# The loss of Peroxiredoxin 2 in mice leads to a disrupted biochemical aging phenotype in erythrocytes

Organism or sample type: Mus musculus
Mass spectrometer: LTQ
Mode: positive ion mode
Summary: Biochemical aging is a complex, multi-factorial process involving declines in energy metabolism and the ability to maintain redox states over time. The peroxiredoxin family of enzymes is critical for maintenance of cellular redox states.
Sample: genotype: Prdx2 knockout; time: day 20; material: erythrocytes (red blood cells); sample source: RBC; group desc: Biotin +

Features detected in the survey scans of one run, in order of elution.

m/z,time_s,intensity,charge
205.1,134,5.4e4,-
298.1,134,5.1e4,-
329.5,134,1.8e4,-
523.8,135,9.2e3,-
255.2,136,1.8e4,-
261.1,136,1.6e4,-
270.1,136,3.0e4,-
445.1,136,2.8e4,-
239.1,136,1.9e4,-
231.0,136,1.5e4,-
275.2,136,8.0e3,-
164.0,137,4.7e4,-
275.0,137,7.7e3,-
336.4,137,7.2e3,-
176.1,137,2.1e4,-
244.0,138,3.5e4,-
390.4,138,7.0e3,-
245.1,139,2.2e4,-
323.4,139,1.6e4,-
238.1,139,1.0e4,-
359.2,139,7.3e3,-
300.2,140,4.4e4,-
445.0,140,3.1e4,1
246.1,140,1.9e4,-
411.4,141,3.0e4,-
413.0,141,8.9e3,-
121.1,142,4.1e4,-
408.9,143,1.2e4,-
290.1,143,7.5e3,-
533.1,144,9.8e3,-
260.0,145,1.3e4,-
294.7,146,1.2e4,-
263.1,146,7.8e3,-
411.2,147,3.1e4,-
468.0,147,2.8e4,1
105.1,148,1.4e4,-
416.2,148,2.0e4,-
242.1,148,1.1e4,-
350.2,148,8.7e3,-
334.6,149,7.5e3,-
